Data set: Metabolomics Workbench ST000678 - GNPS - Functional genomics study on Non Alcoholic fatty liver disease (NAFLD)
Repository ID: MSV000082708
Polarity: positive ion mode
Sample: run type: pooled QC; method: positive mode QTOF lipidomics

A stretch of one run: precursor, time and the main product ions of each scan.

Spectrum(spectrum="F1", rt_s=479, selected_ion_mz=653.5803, ms2={59.0630: 519, 353.2682: 820, 354.2716: 884, 381.3002: 586, 382.3030: 906, 548.4783: 89, 576.5046: 999, 618.5458: 166, 635.6151: 171, 636.5387: 150})

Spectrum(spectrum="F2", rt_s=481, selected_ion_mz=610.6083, ms2={311.2570: 450, 313.2706: 145, 326.2959: 52, 337.2725: 118, 339.2884: 676, 341.3008: 112, 575.5045: 999, 577.5200: 72, 592.5861: 55, 603.5380: 85})

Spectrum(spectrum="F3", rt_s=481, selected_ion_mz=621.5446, ms2={236.2376: 250, 237.2405: 181, 254.2478: 40, 264.2680: 28, 265.2575: 64, 339.2903: 586, 573.5803: 31, 585.5811: 131, 603.5844: 999, 621.5513: 645})

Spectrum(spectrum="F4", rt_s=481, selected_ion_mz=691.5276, ms2={339.2967: 20, 340.2886: 19, 341.2956: 33, 391.3181: 17, 413.2728: 88, 550.4739: 19, 576.5203: 26, 656.5583: 55, 674.5674: 106, 691.5305: 999})

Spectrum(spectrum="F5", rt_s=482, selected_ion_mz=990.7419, ms2={264.2671: 37, 391.2783: 31, 618.6140: 18, 630.6162: 147, 648.6321: 487, 666.6400: 89, 810.6891: 16, 828.7254: 40, 972.7346: 602, 990.7509: 999})

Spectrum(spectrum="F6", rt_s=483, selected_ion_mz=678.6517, ms2={59.0630: 102, 340.2920: 189, 341.2957: 101, 378.3062: 90, 379.3077: 106, 381.3018: 107, 601.5197: 122, 643.5558: 223, 661.5607: 249, 678.6465: 999})

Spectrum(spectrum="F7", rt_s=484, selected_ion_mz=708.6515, ms2={88.0768: 45, 88.1122: 412, 495.2688: 23, 551.3301: 29, 607.3895: 26, 648.4462: 20, 663.4412: 35, 663.4628: 52, 690.5131: 18, 708.6438: 999})

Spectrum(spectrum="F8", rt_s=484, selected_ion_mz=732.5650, ms2={184.0727: 427, 313.2736: 999, 322.3447: 37, 335.3315: 54, 339.2850: 30, 341.2999: 30, 420.3234: 671, 436.2793: 71, 591.5707: 362, 714.5826: 38})

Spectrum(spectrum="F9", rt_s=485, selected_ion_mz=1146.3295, ms2={281.0502: 34, 341.0170: 37, 355.0692: 128, 371.1007: 113, 429.0883: 99, 445.1204: 90, 503.1060: 35, 519.1365: 21, 1111.2854: 109, 1146.3282: 999})

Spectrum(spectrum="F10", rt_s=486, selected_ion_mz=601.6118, ms2={299.2569: 23, 300.2595: 25, 313.2740: 236, 314.2755: 261, 327.2865: 216, 328.2935: 247, 341.3058: 24, 342.3077: 34, 566.5229: 999, 584.5331: 61})

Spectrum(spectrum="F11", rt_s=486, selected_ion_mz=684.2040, ms2={147.0655: 16, 207.0318: 33, 221.0859: 49, 266.9998: 21, 281.0507: 33, 341.0176: 179, 355.0719: 105, 400.9844: 22, 429.0882: 295, 684.2045: 999})

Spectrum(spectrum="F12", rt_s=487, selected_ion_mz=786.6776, ms2={184.0729: 972, 606.6170: 626, 624.6276: 999, 768.6711: 39})

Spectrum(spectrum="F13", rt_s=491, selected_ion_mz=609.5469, ms2={251.2545: 50, 264.2699: 52, 265.2706: 68, 313.2711: 64, 327.2903: 256, 339.2906: 215, 353.3048: 61, 591.5349: 999, 591.5866: 482, 609.5487: 519})

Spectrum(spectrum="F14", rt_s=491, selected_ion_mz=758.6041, ms2={184.0729: 68, 311.2554: 30, 335.3272: 9, 339.2887: 183, 420.3240: 118, 448.3531: 26, 462.3038: 14, 617.5851: 79, 740.6099: 8, 758.5956: 999})

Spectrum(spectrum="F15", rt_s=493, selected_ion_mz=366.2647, ms2={88.1129: 999, 279.0927: 26, 366.2636: 291})

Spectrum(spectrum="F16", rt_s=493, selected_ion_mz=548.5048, ms2={107.0491: 159, 149.0590: 351, 163.1085: 54, 167.0701: 207, 205.1199: 80, 419.3480: 701, 475.4146: 982, 531.4131: 31, 531.4811: 198, 548.5067: 999})

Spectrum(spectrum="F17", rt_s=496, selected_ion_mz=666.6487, ms2={314.2774: 93, 340.2921: 111, 341.2986: 116, 342.3074: 82, 364.2903: 72, 365.2961: 77, 367.2892: 89, 392.3228: 65, 631.5569: 999, 649.5655: 274})

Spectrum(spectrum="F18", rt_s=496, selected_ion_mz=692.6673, ms2={59.0627: 415, 339.2879: 242, 340.2938: 396, 392.3240: 307, 393.3271: 226, 413.2655: 360, 414.2689: 539, 577.5229: 273, 657.5723: 999, 675.5822: 992})

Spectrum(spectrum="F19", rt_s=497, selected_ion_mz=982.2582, ms2={266.9975: 18, 281.0499: 37, 341.0183: 40, 355.0699: 133, 371.1026: 142, 429.0909: 73, 445.1211: 103, 503.1120: 14, 519.1414: 25, 982.2589: 999})

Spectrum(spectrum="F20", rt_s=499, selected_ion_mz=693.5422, ms2={339.2928: 49, 340.2935: 95, 341.2978: 96, 342.2973: 53, 392.3232: 66, 393.3296: 92, 394.3340: 54, 658.5749: 279, 676.5895: 243, 693.5476: 999})

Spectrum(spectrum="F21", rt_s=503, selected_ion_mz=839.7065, ms2={264.2670: 21, 292.2965: 24, 293.3054: 16, 641.6458: 40, 656.6304: 48, 659.6485: 165, 677.6712: 18, 780.6209: 150, 821.7034: 447, 839.6987: 999})

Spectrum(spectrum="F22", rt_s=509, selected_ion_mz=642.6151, ms2={339.2896: 96, 340.2937: 188, 341.3006: 220, 342.3091: 185, 343.3120: 131, 369.3260: 16, 605.5533: 26, 606.5540: 38, 607.5574: 999, 625.5665: 78})

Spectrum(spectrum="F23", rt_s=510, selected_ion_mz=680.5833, ms2={381.3007: 984, 409.3320: 209, 495.2688: 86, 551.3301: 112, 575.5044: 191, 603.5363: 329, 607.3901: 159, 645.5721: 75, 663.4552: 494, 680.5861: 999})

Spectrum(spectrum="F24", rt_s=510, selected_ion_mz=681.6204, ms2={59.0631: 106, 381.3006: 794, 382.3046: 999, 409.3321: 165, 410.3348: 253, 552.3306: 129, 576.5084: 333, 604.5388: 540, 608.3940: 244, 664.4582: 807})

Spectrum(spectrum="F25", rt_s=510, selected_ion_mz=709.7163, ms2={59.0631: 41, 88.1125: 136, 604.6008: 90, 608.3987: 17, 622.6219: 26, 632.6263: 16, 664.4501: 28, 674.5942: 31, 692.6038: 31, 709.7135: 999})

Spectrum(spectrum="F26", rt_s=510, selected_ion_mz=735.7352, ms2={88.1128: 222, 184.0725: 30, 252.2689: 6, 264.2666: 32, 612.6020: 21, 630.6113: 193, 648.6236: 64, 675.5468: 7, 702.4959: 16, 735.7336: 999})

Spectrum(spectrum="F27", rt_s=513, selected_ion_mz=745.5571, ms2={345.2143: 78, 424.3694: 28, 445.3507: 29, 604.5367: 304, 630.5488: 50, 644.6308: 31, 685.5063: 184, 710.6115: 44, 728.6057: 73, 745.5608: 999})

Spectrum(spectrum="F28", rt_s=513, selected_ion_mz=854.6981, ms2={184.0721: 52, 671.6494: 12, 674.6622: 8, 713.6436: 138, 794.6201: 8, 795.6383: 39, 819.6796: 5, 836.7354: 8, 851.9526: 6, 854.6973: 999})

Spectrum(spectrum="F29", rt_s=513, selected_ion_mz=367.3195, ms2={88.1126: 560, 89.1154: 201, 95.0887: 11, 97.1019: 11, 121.0993: 12, 123.1173: 13, 280.1035: 19, 293.2794: 20, 322.3121: 33, 367.3222: 999})

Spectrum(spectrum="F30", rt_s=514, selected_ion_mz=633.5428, ms2={266.2846: 455, 267.2859: 330, 284.2922: 70, 285.2978: 48, 366.3718: 38, 367.3723: 32, 615.6271: 999, 631.6137: 22})

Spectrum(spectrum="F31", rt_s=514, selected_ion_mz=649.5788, ms2={262.2524: 199, 263.2560: 150, 264.2695: 59, 265.2710: 45, 280.2631: 29, 281.2667: 22, 601.6122: 27, 613.6114: 121, 631.5482: 20, 631.6210: 999})

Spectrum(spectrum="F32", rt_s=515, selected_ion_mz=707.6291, ms2={59.0628: 777, 381.3005: 848, 382.3043: 999, 407.3153: 624, 408.3196: 768, 409.3293: 344, 410.3328: 497, 602.5208: 727, 630.5527: 950, 690.5770: 450})

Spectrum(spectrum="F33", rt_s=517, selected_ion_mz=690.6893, ms2={59.0624: 203, 315.2702: 127, 339.2862: 150, 341.3072: 873, 367.3206: 350, 389.3001: 185, 391.3190: 196, 575.5075: 114, 655.5656: 999, 673.5829: 698})

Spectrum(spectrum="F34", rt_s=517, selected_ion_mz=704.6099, ms2={327.2923: 97, 341.3020: 47, 353.3076: 53, 367.3269: 66, 381.3326: 73, 405.3314: 31, 646.6074: 49, 669.5764: 450, 687.5954: 356, 704.6154: 999})

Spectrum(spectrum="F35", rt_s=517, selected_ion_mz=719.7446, ms2={88.1123: 175, 396.3156: 128, 420.3489: 73, 578.5261: 178, 604.5406: 184, 628.5135: 73, 632.6194: 73, 684.6062: 174, 702.6171: 141, 719.7351: 999})

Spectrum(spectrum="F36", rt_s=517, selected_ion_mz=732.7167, ms2={59.0637: 110, 184.0725: 999, 591.5365: 181, 591.6014: 153, 631.6161: 171, 672.6149: 144, 674.6337: 88, 697.5701: 84, 697.6082: 365, 715.6148: 122})

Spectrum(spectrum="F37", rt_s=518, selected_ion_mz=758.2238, ms2={147.0653: 16, 184.0744: 30, 221.0834: 33, 281.0501: 149, 341.0156: 67, 355.0713: 48, 415.0418: 54, 429.0882: 81, 503.1093: 119, 758.2219: 999})

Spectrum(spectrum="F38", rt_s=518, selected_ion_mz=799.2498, ms2={59.0630: 117, 184.0711: 85, 279.1678: 54, 391.2881: 402, 392.2940: 194, 498.3929: 62, 499.3895: 41, 658.5888: 47, 695.6207: 85, 799.2440: 999})

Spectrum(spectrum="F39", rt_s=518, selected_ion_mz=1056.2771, ms2={281.0521: 33, 339.2896: 39, 341.0167: 40, 355.0682: 112, 371.1020: 148, 429.0866: 63, 445.1200: 103, 603.5338: 192, 1039.7894: 28, 1056.2777: 999})

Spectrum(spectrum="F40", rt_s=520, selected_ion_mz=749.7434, ms2={88.1129: 183, 431.3470: 28, 632.6309: 17, 644.6188: 53, 644.6397: 75, 650.6581: 20, 662.6313: 24, 662.6644: 49, 747.2085: 18, 749.7480: 999})

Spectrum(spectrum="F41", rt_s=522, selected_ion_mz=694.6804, ms2={59.0624: 199, 341.3044: 173, 342.3076: 271, 392.3248: 254, 393.3286: 164, 395.3151: 999, 579.5317: 522, 603.5325: 393, 659.5881: 998, 677.5932: 591})

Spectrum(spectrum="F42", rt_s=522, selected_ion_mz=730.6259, ms2={184.0752: 50, 343.3018: 37, 353.3022: 30, 367.3320: 66, 403.3141: 24, 445.3712: 24, 648.5612: 24, 695.5960: 255, 713.6087: 259, 730.6201: 999})

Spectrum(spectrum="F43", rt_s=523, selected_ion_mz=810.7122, ms2={184.0731: 110, 493.4254: 187, 519.4417: 132, 521.4525: 863, 547.4683: 227, 549.4875: 358, 577.5121: 118, 775.6785: 221, 793.6909: 266, 810.7101: 999})

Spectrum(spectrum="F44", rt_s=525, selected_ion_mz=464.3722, ms2={74.0972: 578, 139.1128: 27, 149.0210: 38, 343.0131: 57, 429.0942: 32, 431.0781: 209, 447.1049: 123, 447.3246: 49, 447.4186: 65, 464.3769: 999})

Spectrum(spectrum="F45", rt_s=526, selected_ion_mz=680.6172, ms2={339.2907: 55, 341.3051: 34, 381.3391: 42, 439.1989: 41, 495.2612: 180, 551.3277: 193, 607.3898: 284, 645.5805: 771, 663.4535: 999, 680.6158: 448})

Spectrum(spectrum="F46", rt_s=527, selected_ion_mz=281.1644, ms2={121.0289: 41, 122.0310: 39, 123.0318: 39, 149.0236: 573, 150.0260: 712, 151.0286: 999, 205.0886: 34, 206.0883: 107, 207.0927: 173, 281.1652: 256})

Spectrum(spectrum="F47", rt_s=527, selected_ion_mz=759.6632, ms2={59.0626: 417, 184.0726: 999, 185.0798: 135, 281.0507: 114, 415.0486: 111, 618.6208: 659, 658.6485: 105, 674.5639: 176, 741.7200: 148, 742.6255: 111})

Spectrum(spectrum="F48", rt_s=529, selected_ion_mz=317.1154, ms2={88.1121: 30, 153.1359: 26, 234.0898: 32, 256.9651: 160, 256.9921: 34, 258.1496: 17, 282.2610: 18, 299.1504: 36, 300.2545: 105, 317.1151: 999})

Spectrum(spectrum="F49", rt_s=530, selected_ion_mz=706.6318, ms2={339.2856: 47, 341.3073: 64, 355.3191: 45, 383.3189: 56, 405.3343: 47, 407.3499: 48, 419.3479: 48, 671.5948: 698, 689.6127: 203, 706.6226: 999})

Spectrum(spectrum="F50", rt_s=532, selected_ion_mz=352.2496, ms2={71.0919: 26, 74.0973: 999, 84.0846: 13, 86.0990: 52, 101.0564: 14, 279.0887: 55, 334.2242: 26})

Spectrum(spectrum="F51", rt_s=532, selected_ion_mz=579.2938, ms2={301.1408: 999, 579.2919: 173})

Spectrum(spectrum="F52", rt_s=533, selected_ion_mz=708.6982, ms2={59.0629: 109, 265.2519: 37, 381.2994: 96, 409.3317: 999, 437.3651: 58, 575.5046: 37, 603.5350: 573, 631.5648: 51, 632.6331: 44, 691.5900: 39})

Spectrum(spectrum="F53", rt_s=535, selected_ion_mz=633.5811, ms2={252.2674: 96, 253.2704: 58, 264.2677: 999, 265.2710: 773, 282.2786: 163, 283.2809: 133, 369.3925: 40, 603.6262: 114, 615.6276: 442, 631.6097: 36})

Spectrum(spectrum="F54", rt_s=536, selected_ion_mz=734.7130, ms2={59.0619: 54, 184.0730: 117, 435.3476: 85, 437.3661: 81, 463.3773: 245, 491.4067: 120, 519.4354: 92, 547.4727: 151, 633.6331: 78, 734.7100: 999})

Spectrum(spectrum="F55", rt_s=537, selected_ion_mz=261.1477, ms2={54.9896: 161, 98.9783: 999, 99.9809: 109, 139.9983: 257, 140.9807: 86, 158.9963: 183, 159.0315: 411, 160.0017: 344, 177.0741: 145, 244.1141: 170})

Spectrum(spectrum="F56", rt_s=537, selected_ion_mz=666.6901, ms2={59.0652: 65, 339.2875: 213, 341.3002: 84, 342.3086: 47, 365.3080: 68, 367.3214: 242, 551.5044: 164, 631.5643: 999, 648.6515: 232, 649.5590: 157})

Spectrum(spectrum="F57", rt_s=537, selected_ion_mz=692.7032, ms2={59.0628: 52, 301.1394: 101, 302.1455: 95, 369.3348: 61, 413.2671: 268, 414.2711: 375, 577.5179: 171, 657.5786: 106, 675.5886: 44, 692.6945: 999})

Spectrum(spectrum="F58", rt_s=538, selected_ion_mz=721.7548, ms2={311.2560: 42, 339.2888: 268, 340.2920: 242, 421.3672: 225, 422.3699: 327, 449.3981: 42, 450.4011: 64, 604.5377: 37, 686.6169: 999, 704.6243: 207})

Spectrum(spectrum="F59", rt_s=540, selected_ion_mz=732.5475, ms2={184.0735: 142, 381.3372: 18, 445.2932: 19, 674.6256: 20, 697.5983: 47, 697.6216: 24, 715.5618: 21, 715.6064: 99, 725.5938: 18, 732.5539: 999})

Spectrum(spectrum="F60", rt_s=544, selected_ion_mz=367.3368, ms2={88.1129: 999, 89.0824: 10, 89.1164: 329, 145.1003: 15, 159.1176: 25, 161.1349: 13, 199.1472: 11, 279.0961: 16, 322.3029: 58, 367.3367: 287})

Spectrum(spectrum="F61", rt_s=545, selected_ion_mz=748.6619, ms2={340.2936: 29, 423.3601: 65, 448.3828: 33, 449.3736: 28, 451.3777: 26, 477.3916: 35, 505.4245: 27, 713.6370: 169, 731.6418: 141, 748.6567: 999})

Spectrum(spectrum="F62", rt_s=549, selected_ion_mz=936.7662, ms2={575.5043: 78, 591.4946: 84, 603.5340: 66, 619.5275: 103, 637.4829: 36, 637.5328: 33, 901.7285: 101, 901.7784: 27, 919.7533: 24, 936.7611: 999})

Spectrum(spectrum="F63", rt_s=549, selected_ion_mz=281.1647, ms2={121.0289: 42, 122.0323: 34, 123.0347: 29, 149.0235: 563, 150.0265: 821, 151.0284: 999, 205.0841: 40, 206.0908: 94, 207.0915: 174, 281.1654: 265})

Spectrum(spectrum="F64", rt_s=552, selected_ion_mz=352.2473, ms2={74.0981: 999, 86.0968: 17, 149.0258: 22, 225.1519: 27, 251.1356: 64, 279.0935: 67, 279.1579: 30, 310.1801: 24, 335.2802: 25, 352.2448: 542})

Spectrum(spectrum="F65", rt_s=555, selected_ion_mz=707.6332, ms2={317.1115: 40, 321.3277: 40, 322.3369: 42, 368.3307: 39, 383.3267: 50, 425.3770: 152, 429.2347: 132, 689.6190: 62, 689.6882: 215, 707.6270: 999})

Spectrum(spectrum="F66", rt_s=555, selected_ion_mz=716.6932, ms2={59.0628: 144, 408.3818: 5, 575.4940: 28, 601.5236: 18, 699.5698: 6, 699.6082: 25, 716.6877: 999})

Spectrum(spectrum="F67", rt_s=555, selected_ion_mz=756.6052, ms2={184.0762: 10, 337.2389: 126, 355.2508: 7, 383.3300: 8, 397.2821: 15, 400.2814: 9, 416.3011: 8, 696.5884: 215, 754.1987: 10, 756.6004: 999})

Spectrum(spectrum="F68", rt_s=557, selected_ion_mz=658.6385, ms2={360.3486: 186, 640.6272: 999, 658.6469: 270})

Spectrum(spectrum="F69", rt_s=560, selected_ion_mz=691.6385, ms2={301.1408: 324, 327.2997: 11, 409.3858: 35, 413.2660: 999, 576.5060: 14})

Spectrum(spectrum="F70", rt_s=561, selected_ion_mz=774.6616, ms2={236.2363: 48, 264.2679: 126, 474.4670: 73, 502.4983: 82, 505.4221: 80, 520.5157: 31, 522.5224: 67, 756.7205: 999, 757.6475: 33, 774.6682: 629})

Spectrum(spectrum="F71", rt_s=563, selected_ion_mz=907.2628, ms2={221.0833: 22, 281.0484: 27, 341.0176: 31, 355.0695: 70, 356.0704: 46, 429.0868: 82, 430.0891: 83, 589.5167: 33, 603.5313: 30, 907.2577: 999})

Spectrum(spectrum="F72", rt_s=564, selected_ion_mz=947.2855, ms2={59.0636: 38, 601.5192: 7, 641.4911: 5, 911.8213: 5, 944.7555: 6, 947.2833: 999})

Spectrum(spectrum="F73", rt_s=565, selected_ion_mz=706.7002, ms2={184.0722: 43, 322.3483: 46, 340.3496: 18, 369.3494: 24, 422.4333: 17, 670.7056: 33, 688.6110: 18, 688.6933: 619, 689.6614: 14, 706.7057: 999})

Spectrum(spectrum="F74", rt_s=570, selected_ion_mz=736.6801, ms2={325.2740: 57, 339.2894: 170, 431.2801: 31, 437.3976: 193, 451.4132: 88, 465.4274: 44, 701.5754: 43, 701.6433: 999, 719.6526: 56, 736.6730: 726})

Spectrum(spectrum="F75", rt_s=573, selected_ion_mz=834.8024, ms2={88.1126: 166, 521.4529: 178, 534.4857: 215, 535.4896: 412, 547.4659: 120, 549.4860: 999, 575.5012: 250, 577.5208: 92, 603.5319: 84, 817.7419: 494})

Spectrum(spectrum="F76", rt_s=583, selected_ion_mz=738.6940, ms2={313.2682: 123, 327.2875: 120, 339.2875: 81, 439.4176: 75, 451.4136: 157, 465.3952: 58, 465.4261: 114, 493.4238: 87, 703.6568: 999, 721.6677: 79})

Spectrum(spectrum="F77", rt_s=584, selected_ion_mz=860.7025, ms2={88.1123: 318, 313.2752: 92, 547.4694: 189, 549.4863: 999, 561.4532: 103, 573.4850: 222, 575.5020: 276, 577.5156: 950, 825.7042: 102, 843.7070: 357})

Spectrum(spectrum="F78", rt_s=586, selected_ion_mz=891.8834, ms2={88.1130: 141, 577.5150: 38, 578.5193: 76, 591.4980: 35, 592.4970: 68, 603.5331: 29, 604.5360: 73, 804.7775: 123, 874.7540: 50, 891.8814: 999})

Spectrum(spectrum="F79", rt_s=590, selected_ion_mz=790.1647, ms2={491.4102: 81, 517.4202: 165, 519.4348: 215, 521.4523: 999, 523.4751: 83, 545.4431: 66, 547.4730: 471, 573.4856: 61, 605.5574: 126, 649.4988: 54})

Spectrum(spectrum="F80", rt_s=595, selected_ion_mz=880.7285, ms2={197.0802: 195, 311.2394: 21, 535.4710: 247, 609.4863: 48, 611.5027: 21, 621.4875: 35, 798.6655: 20, 845.6822: 26, 863.6935: 243, 880.7299: 999})

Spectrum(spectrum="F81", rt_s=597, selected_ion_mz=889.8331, ms2={88.1127: 199, 575.5002: 158, 576.5038: 293, 577.5168: 533, 578.5210: 999, 590.4825: 87, 603.5305: 206, 604.5358: 436, 854.7299: 89, 872.7387: 360})

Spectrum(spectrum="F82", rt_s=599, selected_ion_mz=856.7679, ms2={533.4545: 648, 535.4705: 405, 547.4712: 904, 557.4557: 350, 559.4698: 450, 585.4861: 640, 587.5021: 999, 589.5177: 345, 601.5170: 421, 839.7112: 552})

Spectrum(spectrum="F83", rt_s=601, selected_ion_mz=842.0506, ms2={495.4366: 152, 519.4447: 409, 545.4528: 335, 547.4789: 371, 549.4902: 615, 552.5010: 164, 571.4681: 259, 573.4848: 999, 575.4974: 277, 825.6896: 224})

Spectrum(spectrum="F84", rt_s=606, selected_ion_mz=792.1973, ms2={493.4141: 283, 495.4421: 270, 519.4379: 619, 521.4377: 273, 521.4556: 745, 523.4701: 999, 547.4677: 527, 549.4999: 359, 575.4914: 245, 651.5244: 358})

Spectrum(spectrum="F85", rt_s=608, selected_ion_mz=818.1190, ms2={519.4495: 214, 521.4447: 103, 521.4672: 62, 545.4482: 201, 547.4686: 536, 549.4883: 999, 573.4598: 75, 573.4893: 159, 575.5104: 224, 577.5181: 65})

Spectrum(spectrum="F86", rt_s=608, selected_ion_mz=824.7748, ms2={523.4639: 473, 524.4639: 694, 525.4709: 360, 549.4791: 296, 550.4843: 674, 551.4891: 968, 552.4946: 999, 553.4977: 753, 578.5123: 425, 579.5128: 404})

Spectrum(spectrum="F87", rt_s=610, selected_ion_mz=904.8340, ms2={74.0980: 7, 88.1135: 93, 102.1287: 161, 577.5199: 9, 591.5366: 21, 603.5328: 74, 604.5353: 8, 605.5420: 19, 901.8809: 6, 904.8239: 999})

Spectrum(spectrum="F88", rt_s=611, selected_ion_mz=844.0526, ms2={521.4505: 109, 545.4582: 263, 571.4708: 115, 573.4843: 404, 575.5032: 999, 577.5157: 157, 601.5010: 76, 603.5283: 129, 826.8276: 73, 827.7385: 98})

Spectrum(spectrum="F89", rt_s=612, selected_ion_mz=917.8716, ms2={88.1132: 999, 89.1163: 107, 578.5192: 116, 603.5334: 430, 604.5359: 838, 605.5504: 151, 606.5486: 332, 617.5088: 94, 618.5132: 128, 900.7687: 368})

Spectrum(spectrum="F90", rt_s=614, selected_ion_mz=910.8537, ms2={575.5025: 262, 587.5009: 620, 589.5177: 639, 601.5178: 630, 611.5022: 686, 613.5168: 553, 625.5165: 314, 639.5343: 456, 892.8459: 640, 893.7571: 999})

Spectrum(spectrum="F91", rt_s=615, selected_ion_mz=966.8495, ms2={88.1126: 104, 369.3480: 7, 577.5164: 12, 649.5898: 8, 865.7169: 9, 931.7681: 6, 931.8632: 6, 949.7827: 15, 966.8389: 999})

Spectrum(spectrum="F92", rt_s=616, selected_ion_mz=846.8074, ms2={313.2748: 86, 523.4727: 403, 547.4720: 571, 549.4896: 191, 573.4874: 532, 575.5034: 345, 577.5182: 999, 601.5208: 161, 603.5365: 137, 829.7311: 141})

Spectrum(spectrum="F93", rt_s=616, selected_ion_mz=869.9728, ms2={523.4720: 435, 547.4785: 726, 549.4904: 409, 573.4896: 876, 575.4945: 336, 577.5183: 999, 599.5001: 338, 601.5242: 887, 603.5367: 445, 851.7662: 647})

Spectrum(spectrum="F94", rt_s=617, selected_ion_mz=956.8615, ms2={88.1135: 38, 102.1284: 225, 605.5322: 5, 822.7793: 7, 953.7725: 5, 953.8161: 6, 956.8544: 999})

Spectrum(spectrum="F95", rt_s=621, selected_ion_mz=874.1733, ms2={237.2213: 30, 265.2533: 57, 339.2902: 58, 549.4874: 48, 575.5026: 999, 577.5159: 118, 601.5193: 103, 603.5336: 787, 857.7599: 220, 871.9897: 43})

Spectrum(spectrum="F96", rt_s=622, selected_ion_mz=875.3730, ms2={575.5015: 999, 576.5057: 577, 577.5167: 107, 578.5201: 82, 601.5200: 78, 602.5233: 71, 603.5328: 781, 604.5373: 440, 857.7603: 55, 858.7633: 144})

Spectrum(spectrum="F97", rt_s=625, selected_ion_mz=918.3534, ms2={611.9067: 25, 612.8851: 196, 613.8906: 999, 614.8972: 206, 615.8976: 12, 915.4214: 15, 918.3511: 950})

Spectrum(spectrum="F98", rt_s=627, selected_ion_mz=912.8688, ms2={339.2903: 180, 577.5201: 133, 589.5190: 999, 591.5341: 162, 603.5347: 905, 613.5201: 734, 615.5327: 108, 627.5343: 300, 639.5339: 95, 895.7753: 398})

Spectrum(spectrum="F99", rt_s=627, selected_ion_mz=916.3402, ms2={592.5268: 10, 610.8697: 35, 611.8775: 410, 612.8851: 389, 613.8897: 147, 614.8934: 13, 632.6284: 13, 633.6366: 32, 897.8789: 13, 916.3399: 999})

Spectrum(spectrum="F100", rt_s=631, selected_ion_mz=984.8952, ms2={88.1121: 48, 102.1279: 162, 981.7339: 7, 984.8876: 999})
